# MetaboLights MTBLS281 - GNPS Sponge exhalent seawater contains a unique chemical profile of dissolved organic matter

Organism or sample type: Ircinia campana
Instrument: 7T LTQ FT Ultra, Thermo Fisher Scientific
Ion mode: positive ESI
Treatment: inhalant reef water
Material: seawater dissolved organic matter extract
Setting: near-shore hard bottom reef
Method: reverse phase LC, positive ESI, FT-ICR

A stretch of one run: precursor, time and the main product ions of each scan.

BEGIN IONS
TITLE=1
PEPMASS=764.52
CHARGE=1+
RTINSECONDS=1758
394.084 181
403.390 160
417.176 123
423.432 95
434.113 112
478.468 142
480.399 78
482.472 213
483.427 89
513.310 158
541.030 84
595.368 131
654.341 83
670.951 83
679.138 131
705.554 115
706.403 119
717.914 95
720.520 96
722.775 131
746.500 999
747.217 124
END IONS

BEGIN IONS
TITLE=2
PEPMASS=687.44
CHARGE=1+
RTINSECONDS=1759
317.092 159
391.341 181
409.458 114
417.047 75
432.320 100
457.437 76
543.286 86
552.366 87
573.195 81
598.246 113
598.980 95
619.268 151
627.257 86
629.323 94
643.393 253
644.199 85
650.537 109
651.451 90
668.557 292
669.298 999
670.011 81
687.433 221
END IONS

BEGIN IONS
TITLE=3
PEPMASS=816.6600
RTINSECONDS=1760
358.327 185
388.374 216
418.063 214
419.687 207
431.245 201
447.669 238
465.201 271
489.043 196
508.740 185
519.310 183
522.647 255
726.429 239
734.534 222
743.166 195
758.247 999
760.846 221
770.029 346
770.817 309
774.325 220
776.128 257
781.263 257
798.027 232
END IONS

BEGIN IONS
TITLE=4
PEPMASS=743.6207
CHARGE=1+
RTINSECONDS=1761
348.996 66
352.221 59
371.278 71
398.143 59
407.220 61
410.856 86
416.315 69
455.295 71
465.156 80
481.563 89
489.535 63
610.511 88
613.508 77
626.420 171
665.561 95
683.007 86
699.769 100
705.234 61
715.411 127
723.082 61
725.361 999
726.407 126
END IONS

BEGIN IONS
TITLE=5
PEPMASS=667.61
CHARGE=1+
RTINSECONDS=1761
265.153 152
355.106 179
369.338 212
377.349 176
417.227 212
450.935 156
491.037 125
521.515 212
539.192 239
545.290 169
583.332 204
594.401 170
606.295 162
609.345 131
610.391 126
623.301 135
624.246 204
625.679 165
626.303 123
648.749 134
649.315 999
650.407 179
END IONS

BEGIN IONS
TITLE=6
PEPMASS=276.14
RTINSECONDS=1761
150.023 60
176.074 82
188.022 112
201.908 64
204.097 71
206.079 70
214.117 64
215.983 218
217.113 148
218.035 170
220.108 103
230.154 205
231.101 150
232.206 178
234.124 111
240.151 58
246.221 89
247.078 72
248.019 280
258.066 999
259.039 324
261.028 98
END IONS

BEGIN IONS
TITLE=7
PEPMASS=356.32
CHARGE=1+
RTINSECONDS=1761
226.133 27
229.150 30
258.074 29
295.091 31
296.157 58
297.140 148
298.145 52
299.299 27
310.148 67
311.318 46
312.208 91
313.167 128
314.234 614
315.195 999
320.112 38
324.139 27
328.027 90
329.162 39
332.007 128
333.051 297
338.137 306
339.078 201
END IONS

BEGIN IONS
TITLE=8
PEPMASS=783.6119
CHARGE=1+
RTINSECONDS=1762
309.071 70
322.200 73
391.312 72
413.054 70
433.142 87
445.206 120
456.178 71
491.993 76
503.214 70
539.373 94
609.424 82
639.464 72
647.335 164
665.449 193
668.318 163
688.971 74
698.921 160
728.229 110
737.197 176
737.713 75
739.497 139
765.474 999
END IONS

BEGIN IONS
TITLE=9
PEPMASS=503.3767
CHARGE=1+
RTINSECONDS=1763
192.989 142
207.001 153
329.169 138
343.117 137
401.877 84
415.165 86
435.304 144
441.333 131
442.955 173
444.347 143
445.043 168
457.009 205
459.331 438
460.159 154
461.311 178
466.175 124
467.224 110
475.282 159
476.035 153
485.150 987
486.254 709
487.171 999
END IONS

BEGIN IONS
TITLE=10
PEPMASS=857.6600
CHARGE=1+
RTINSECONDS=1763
350.116 121
450.224 123
485.328 294
517.323 135
519.922 120
537.405 152
551.347 222
562.808 134
571.226 136
601.324 146
725.010 319
725.600 143
729.360 172
757.513 290
771.953 160
773.417 146
789.401 203
810.870 185
815.332 999
820.856 216
825.010 164
839.683 167
END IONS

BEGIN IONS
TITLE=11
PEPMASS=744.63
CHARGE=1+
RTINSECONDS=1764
297.084 122
453.111 77
456.067 148
466.286 93
481.297 91
489.163 74
510.279 112
512.251 73
529.243 94
534.041 88
546.741 102
556.225 80
598.230 84
613.594 84
629.011 77
651.803 93
661.746 77
684.314 79
685.851 113
701.307 121
708.562 339
726.475 999
END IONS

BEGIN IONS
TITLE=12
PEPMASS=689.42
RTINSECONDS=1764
230.238 169
364.220 164
373.192 235
393.370 255
408.146 229
413.019 248
445.373 160
475.097 331
487.205 190
503.091 167
546.326 162
621.027 342
627.321 213
643.595 251
645.326 520
646.239 216
658.406 169
661.433 411
670.668 534
671.333 999
672.011 160
672.618 267
END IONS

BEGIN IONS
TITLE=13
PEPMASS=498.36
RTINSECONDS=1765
354.439 33
370.945 30
397.205 41
418.354 24
421.416 24
426.112 34
429.952 25
438.346 999
439.145 66
440.306 56
450.101 52
452.146 59
453.353 58
454.135 111
455.255 73
462.341 45
462.953 41
466.210 39
470.174 90
471.136 28
480.280 579
481.314 130
END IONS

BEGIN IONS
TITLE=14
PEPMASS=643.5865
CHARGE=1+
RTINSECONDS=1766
331.271 158
375.911 187
443.271 128
465.030 151
466.294 135
481.341 301
483.838 185
525.380 242
539.632 238
573.483 174
579.284 177
583.391 199
597.350 186
598.114 180
599.508 479
600.088 278
608.261 231
613.446 134
616.287 130
625.169 999
626.330 359
636.377 201
END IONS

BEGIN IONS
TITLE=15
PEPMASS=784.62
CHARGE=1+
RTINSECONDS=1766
315.341 79
407.268 88
458.282 105
479.092 97
497.210 146
622.213 136
625.240 76
648.846 79
664.418 136
666.469 189
668.316 210
684.247 109
704.314 194
722.148 76
724.413 160
738.216 135
740.173 174
748.668 192
753.504 82
765.562 164
766.476 999
767.289 112
END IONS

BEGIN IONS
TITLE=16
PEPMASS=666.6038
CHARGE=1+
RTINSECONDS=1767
336.094 171
343.018 115
344.134 100
346.977 181
361.164 126
362.017 156
470.115 107
521.446 176
533.286 121
536.510 126
551.004 121
584.809 126
603.256 119
605.035 114
610.001 410
619.721 270
622.121 412
631.415 239
642.752 158
648.385 539
649.109 999
657.954 343
END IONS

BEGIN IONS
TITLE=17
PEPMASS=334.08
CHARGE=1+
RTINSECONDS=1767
212.934 67
248.114 80
262.091 79
272.095 156
274.161 195
275.112 176
276.129 91
287.258 79
288.107 220
289.130 224
290.213 229
291.188 97
292.063 91
293.108 82
298.140 72
301.104 82
302.006 79
305.164 103
306.133 338
315.141 294
316.088 999
317.199 123
END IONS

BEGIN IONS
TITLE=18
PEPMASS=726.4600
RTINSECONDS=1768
305.034 62
392.441 58
425.297 92
429.273 53
431.129 999
432.226 238
445.046 100
449.107 145
449.995 141
470.325 60
472.311 89
473.423 56
580.521 53
589.913 63
641.707 72
651.073 72
679.572 62
682.223 100
683.395 160
684.059 114
707.871 113
708.514 63
END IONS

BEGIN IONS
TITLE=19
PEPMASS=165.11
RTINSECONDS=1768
82.972 264
109.923 38
120.876 24
121.886 147
122.926 226
123.937 999
125.005 21
136.167 27
136.961 117
137.904 54
146.895 141
148.038 912
150.154 51
END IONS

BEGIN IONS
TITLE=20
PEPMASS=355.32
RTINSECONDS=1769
215.086 23
226.891 26
268.120 29
284.145 30
293.121 28
295.244 145
296.135 124
297.152 31
309.169 44
310.078 69
311.246 82
312.131 47
313.170 836
314.153 999
319.109 29
320.201 26
327.144 55
331.165 184
332.042 260
337.103 176
338.167 148
339.193 32
END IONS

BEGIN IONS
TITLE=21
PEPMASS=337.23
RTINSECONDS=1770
253.118 72
263.051 66
264.183 86
275.282 80
277.106 163
278.204 93
279.161 92
280.279 83
291.201 146
292.225 118
293.094 205
294.093 135
295.097 159
296.246 69
301.156 83
305.153 70
307.125 95
309.069 192
310.051 102
319.166 999
320.080 396
322.088 73
END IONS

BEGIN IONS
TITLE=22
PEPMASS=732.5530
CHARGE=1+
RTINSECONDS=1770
333.954 267
387.209 147
401.410 125
427.119 163
449.260 219
483.052 207
517.968 189
526.151 144
546.244 231
551.258 147
560.410 122
576.286 178
606.039 215
616.719 162
665.470 127
686.068 458
688.534 181
689.342 160
695.864 381
696.427 269
714.362 999
715.456 415
END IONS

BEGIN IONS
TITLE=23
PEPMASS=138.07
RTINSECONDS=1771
68.888 148
82.870 40
87.862 32
94.953 110
95.942 999
96.896 896
109.132 170
110.026 658
111.034 440
119.966 529
120.983 599
123.116 71
END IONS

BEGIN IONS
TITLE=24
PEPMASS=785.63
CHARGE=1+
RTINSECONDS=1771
408.146 209
431.234 231
447.346 419
519.445 269
548.210 247
577.355 325
595.382 171
600.326 179
639.413 238
648.513 396
683.213 999
711.307 217
717.045 350
725.475 458
726.349 169
727.497 331
739.089 680
740.019 245
741.324 460
743.592 738
749.896 174
767.343 913
END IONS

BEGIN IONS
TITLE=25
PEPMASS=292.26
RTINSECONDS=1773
207.078 22
218.043 22
219.126 999
228.173 32
231.114 22
232.021 28
233.156 32
236.141 31
246.085 67
247.178 72
248.078 67
249.221 36
250.208 38
251.241 29
256.214 29
264.066 89
265.260 37
274.154 388
275.041 131
277.004 26
END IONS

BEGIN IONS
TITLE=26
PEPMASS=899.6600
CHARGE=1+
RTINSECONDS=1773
324.152 405
364.896 349
421.287 297
476.931 286
483.139 826
491.366 516
523.137 345
553.015 326
573.063 277
620.974 480
634.404 295
729.576 350
745.305 551
749.973 338
785.187 388
853.834 346
854.833 417
856.145 292
860.902 931
862.503 640
876.794 602
881.994 999
END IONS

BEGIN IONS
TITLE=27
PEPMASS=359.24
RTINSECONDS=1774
231.204 82
259.274 67
260.242 71
273.283 97
286.143 90
297.230 79
299.111 108
300.284 119
301.068 104
302.087 82
313.137 168
314.213 152
315.049 308
316.298 110
323.242 123
326.967 71
330.367 81
331.161 195
332.212 97
340.228 90
341.146 999
342.175 485
END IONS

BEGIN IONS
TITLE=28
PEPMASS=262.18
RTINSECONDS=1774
178.124 42
187.967 38
190.011 72
192.002 49
202.135 80
203.105 130
204.023 82
204.904 40
205.890 63
216.114 173
217.095 86
218.097 119
219.165 60
220.059 129
221.187 52
230.107 44
232.184 43
233.160 57
234.047 166
244.145 999
245.013 177
247.121 76
END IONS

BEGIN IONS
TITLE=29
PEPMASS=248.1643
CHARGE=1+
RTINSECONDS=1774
161.020 65
162.087 91
164.002 104
174.055 65
175.180 61
178.045 67
188.043 115
189.025 134
190.052 98
190.791 78
202.127 200
203.003 170
204.125 124
205.203 168
206.069 216
207.091 126
212.209 89
218.013 77
220.120 390
230.037 999
231.017 308
233.057 97
END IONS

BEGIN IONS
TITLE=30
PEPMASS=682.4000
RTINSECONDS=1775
336.248 303
344.982 223
374.391 261
405.498 217
406.982 337
418.076 251
483.079 290
498.547 223
524.996 211
618.089 281
619.237 317
622.493 251
623.470 299
638.598 543
645.342 212
646.472 394
654.157 224
655.164 273
663.709 999
664.320 606
664.835 226
665.361 463
END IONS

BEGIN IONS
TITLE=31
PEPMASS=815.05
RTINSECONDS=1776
320.052 721
456.357 778
458.195 589
463.143 629
464.345 555
471.173 564
479.065 754
508.880 640
558.191 534
608.958 497
641.405 801
644.486 684
654.563 803
702.397 538
725.125 771
731.098 545
753.076 999
754.539 891
769.265 593
771.220 809
778.207 582
796.256 694
END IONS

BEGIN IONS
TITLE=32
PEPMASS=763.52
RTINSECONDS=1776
383.096 198
395.201 333
427.385 256
428.365 198
494.138 194
501.990 197
507.477 178
529.221 186
537.138 262
589.006 210
591.574 244
603.503 252
604.329 180
616.554 185
617.388 351
627.162 410
649.159 386
662.605 240
691.310 213
694.384 258
745.433 999
746.446 492
END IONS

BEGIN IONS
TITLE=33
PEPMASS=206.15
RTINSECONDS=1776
110.093 54
121.990 44
123.076 71
123.986 48
136.006 235
147.049 94
147.914 131
149.058 81
150.018 109
159.997 58
161.087 76
162.038 139
162.978 229
163.970 578
165.056 410
173.188 55
177.200 50
178.034 340
179.124 83
188.058 999
189.121 407
191.136 267
END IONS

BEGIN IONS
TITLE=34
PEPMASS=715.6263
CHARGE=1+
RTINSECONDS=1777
355.146 271
403.876 218
404.969 321
413.302 211
429.050 234
430.893 256
443.213 262
451.289 256
474.080 241
490.389 249
498.231 452
502.564 258
584.503 197
653.124 264
653.636 247
658.481 211
669.323 225
672.101 293
696.738 220
697.367 886
698.311 999
699.324 210
END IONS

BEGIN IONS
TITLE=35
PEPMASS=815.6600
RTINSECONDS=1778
430.157 70
505.406 86
519.599 78
531.927 78
537.037 69
545.732 127
569.158 75
599.379 64
615.344 64
639.312 75
655.440 255
725.658 144
755.680 130
757.521 999
769.014 123
773.339 231
775.113 106
779.221 87
787.474 78
797.391 225
798.519 149
799.544 279
END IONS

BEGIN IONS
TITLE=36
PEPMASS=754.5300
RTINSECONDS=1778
300.307 58
314.146 64
387.213 63
390.282 65
405.214 103
473.136 77
525.426 71
571.525 520
579.228 87
590.902 74
637.291 58
669.158 64
676.673 56
686.487 72
692.402 67
695.364 999
696.826 60
700.057 66
710.462 155
716.156 76
736.045 145
737.268 358
END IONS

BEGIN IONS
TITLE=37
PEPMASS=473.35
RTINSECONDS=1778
327.111 78
337.184 68
388.092 61
405.125 71
410.113 64
411.181 67
413.292 999
414.341 61
415.066 70
416.815 59
427.118 195
428.268 79
429.214 286
430.461 134
431.304 957
436.371 89
437.122 58
445.260 88
446.201 108
454.417 90
455.176 602
456.146 363
END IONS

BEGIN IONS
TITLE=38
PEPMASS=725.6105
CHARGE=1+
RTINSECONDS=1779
333.310 48
349.274 45
365.151 68
430.345 81
431.079 999
445.340 211
446.775 65
449.199 57
473.393 127
597.389 93
637.141 48
657.189 153
657.832 66
663.511 132
668.309 47
679.580 57
683.004 86
688.757 78
697.407 44
701.570 58
707.329 263
708.473 136
END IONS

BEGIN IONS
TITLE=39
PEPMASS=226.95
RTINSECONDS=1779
156.100 30
158.910 999
166.053 103
167.004 77
168.056 38
169.012 36
170.040 46
180.044 33
181.044 41
184.059 117
184.962 58
185.996 56
191.154 37
194.178 37
195.056 39
198.173 110
199.050 138
200.215 44
208.080 286
209.163 246
210.152 89
212.085 29
END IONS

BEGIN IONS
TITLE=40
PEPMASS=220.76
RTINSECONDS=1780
122.089 70
149.926 80
159.952 100
161.034 101
161.989 136
163.037 163
164.071 160
174.147 84
175.167 167
176.004 125
177.050 247
178.048 347
179.160 220
179.968 111
190.159 68
191.075 109
192.128 174
193.102 163
202.122 701
203.035 999
204.072 443
205.139 90
END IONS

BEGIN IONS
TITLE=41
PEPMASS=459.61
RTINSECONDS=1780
286.765 133
329.142 95
343.897 117
356.966 114
360.210 97
374.182 175
383.277 158
391.227 181
399.344 130
400.172 148
401.245 273
413.139 163
414.207 280
415.176 362
416.120 349
418.183 145
423.184 234
430.216 107
431.206 257
432.394 158
441.160 689
442.163 999
END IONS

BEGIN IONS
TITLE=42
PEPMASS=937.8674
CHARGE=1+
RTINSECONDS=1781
519.816 357
525.203 389
538.916 355
587.216 566
605.077 269
615.145 685
657.686 597
679.874 349
707.340 905
711.865 284
753.410 833
761.172 493
783.673 403
784.737 766
822.424 272
874.133 595
890.499 392
893.474 528
894.040 684
905.470 550
919.272 638
920.043 999
END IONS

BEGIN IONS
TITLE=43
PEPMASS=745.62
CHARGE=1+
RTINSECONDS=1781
245.057 161
255.018 118
311.079 100
385.400 106
393.243 108
433.913 104
437.312 78
447.311 97
465.132 102
501.225 93
554.338 78
569.166 89
618.057 113
642.463 94
676.926 151
685.100 107
701.363 123
702.199 83
703.925 185
709.051 108
727.466 999
732.174 118
END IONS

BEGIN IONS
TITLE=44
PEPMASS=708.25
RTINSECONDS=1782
325.133 40
533.440 46
547.336 53
566.985 53
587.098 80
592.684 56
593.302 44
607.118 117
639.913 83
649.330 51
650.613 49
658.529 57
661.918 63
663.251 999
664.497 64
665.254 59
666.262 82
672.181 53
673.056 55
689.329 57
690.482 118
691.104 40
END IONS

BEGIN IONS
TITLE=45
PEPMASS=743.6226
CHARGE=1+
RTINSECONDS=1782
263.975 130
391.266 138
405.235 138
449.068 129
479.404 189
499.077 201
534.048 201
538.914 131
547.317 123
558.263 181
561.870 150
575.225 140
586.402 191
606.811 128
608.044 142
647.382 138
675.768 132
689.187 126
700.516 246
701.306 295
725.275 999
726.115 164
END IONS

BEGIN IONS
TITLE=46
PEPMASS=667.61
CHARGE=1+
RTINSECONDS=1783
272.059 254
347.120 457
390.262 217
393.250 226
433.372 238
443.294 461
463.097 289
472.081 220
499.495 429
505.035 440
555.340 267
599.194 279
606.492 232
607.341 498
619.344 216
621.239 395
622.327 413
624.250 585
637.248 447
639.314 396
649.329 999
650.101 677
END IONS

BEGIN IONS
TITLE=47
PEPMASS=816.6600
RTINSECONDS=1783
331.312 137
360.266 172
416.006 125
456.341 168
475.331 162
493.015 238
537.278 243
542.131 238
551.505 221
560.392 411
587.450 125
594.251 186
640.557 118
757.972 440
758.511 999
770.158 196
772.252 237
774.195 416
776.101 178
798.242 157
798.902 343
800.494 691
END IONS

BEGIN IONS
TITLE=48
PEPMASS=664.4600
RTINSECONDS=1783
381.286 62
383.213 68
417.273 60
435.377 66
458.015 44
471.343 54
475.299 46
496.404 73
534.239 71
544.393 129
548.265 46
551.241 111
552.253 534
579.198 97
595.554 57
606.469 58
607.303 324
608.257 999
621.445 114
635.180 52
646.236 330
647.258 103
END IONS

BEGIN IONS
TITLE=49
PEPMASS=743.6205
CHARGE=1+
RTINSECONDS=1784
286.301 243
353.999 162
364.295 149
365.155 124
384.354 116
407.229 164
411.228 128
448.259 210
449.658 354
452.230 117
525.243 204
587.097 191
644.275 123
647.381 119
658.901 170
683.011 119
686.089 345
701.416 254
712.577 231
717.374 174
726.317 999
727.424 237
END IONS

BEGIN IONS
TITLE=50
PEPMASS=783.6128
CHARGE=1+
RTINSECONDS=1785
322.347 121
354.982 125
372.400 134
379.091 168
427.134 186
453.028 120
457.164 99
462.047 107
475.361 119
482.292 106
603.351 98
615.020 137
668.481 147
677.480 123
694.318 103
705.287 111
723.238 213
737.004 537
739.213 183
765.405 999
765.957 198
766.467 100
END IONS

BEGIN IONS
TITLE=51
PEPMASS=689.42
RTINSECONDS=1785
312.190 205
330.804 195
349.115 252
397.033 195
398.298 206
412.246 187
419.720 244
487.331 298
529.312 254
561.470 369
567.794 194
573.474 399
600.873 582
617.249 246
620.901 294
625.352 341
629.482 279
643.103 999
645.086 613
646.012 614
647.138 344
670.836 345
END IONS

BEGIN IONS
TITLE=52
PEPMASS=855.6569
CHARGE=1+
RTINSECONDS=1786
386.338 415
429.033 446
430.452 339
434.520 412
446.412 720
472.012 538
488.442 684
525.317 316
528.206 999
537.811 368
607.878 437
652.677 393
718.432 728
727.796 460
736.450 860
754.321 462
756.321 689
798.456 926
809.927 364
820.727 466
837.585 399
839.163 856
END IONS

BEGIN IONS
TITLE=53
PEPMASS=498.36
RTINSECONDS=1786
246.290 26
294.954 23
311.151 26
384.353 25
410.193 23
421.295 32
435.755 23
436.271 31
438.276 999
439.149 71
441.363 29
450.306 30
451.926 33
453.194 22
454.265 96
455.302 77
463.401 27
466.005 24
467.378 31
470.146 26
480.242 388
481.087 159
END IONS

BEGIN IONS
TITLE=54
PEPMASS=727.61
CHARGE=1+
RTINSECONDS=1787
391.153 330
393.258 404
430.197 339
431.816 439
433.124 496
445.179 248
450.888 298
475.305 567
487.206 378
527.947 394
550.952 653
591.960 298
599.304 633
625.482 443
664.722 624
669.259 431
680.949 999
683.521 591
693.499 249
698.972 330
709.267 891
709.860 260
END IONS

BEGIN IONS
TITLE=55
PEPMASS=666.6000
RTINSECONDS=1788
345.163 708
408.087 326
462.683 278
505.304 304
508.709 327
516.110 346
517.059 269
521.297 422
529.688 306
547.786 359
595.272 362
602.505 678
607.699 296
609.036 507
622.103 676
623.057 379
631.492 453
638.651 387
639.419 261
648.039 699
648.545 779
649.323 999
END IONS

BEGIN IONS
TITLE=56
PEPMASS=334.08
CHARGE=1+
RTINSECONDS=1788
166.060 70
188.053 99
230.289 79
250.180 66
262.106 70
272.187 209
273.079 82
274.267 163
275.056 134
276.167 134
287.343 103
288.127 294
289.196 198
290.345 312
291.170 113
292.341 107
305.173 201
306.144 269
307.101 66
315.225 451
316.103 999
317.236 214
END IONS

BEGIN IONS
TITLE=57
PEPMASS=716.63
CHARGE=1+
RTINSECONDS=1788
313.911 373
333.782 206
350.150 245
369.054 405
397.477 168
420.422 283
427.463 229
443.331 231
449.425 181
511.213 326
527.516 167
575.307 999
598.254 220
615.291 216
633.169 174
669.855 601
670.688 167
672.220 298
681.304 218
688.804 701
698.153 797
699.113 833
END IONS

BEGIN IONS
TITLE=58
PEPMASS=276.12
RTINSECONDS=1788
148.026 77
174.159 88
178.210 73
188.106 97
202.100 85
206.090 129
214.111 89
216.128 174
217.102 150
218.089 121
230.073 173
231.038 234
232.092 179
233.060 109
234.148 192
244.293 87
246.276 75
247.158 93
248.178 143
257.053 126
258.122 999
259.091 214
END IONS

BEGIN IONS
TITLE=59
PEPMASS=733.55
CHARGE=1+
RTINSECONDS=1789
319.112 277
320.079 209
390.910 238
397.169 155
437.278 210
439.145 342
479.217 268
490.981 252
519.323 216
557.306 215
559.099 202
617.341 329
651.215 155
653.150 180
659.847 161
665.373 260
688.728 225
697.047 687
697.570 181
711.531 177
715.152 974
733.551 999
END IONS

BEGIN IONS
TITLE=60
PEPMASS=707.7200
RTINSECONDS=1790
329.315 117
354.333 151
383.216 142
417.270 209
431.128 155
454.148 184
477.166 137
547.272 176
549.252 128
561.449 157
579.876 152
587.351 377
640.385 285
643.501 129
646.031 162
649.211 293
660.884 261
663.588 162
677.220 169
689.368 525
690.248 999
693.154 305
END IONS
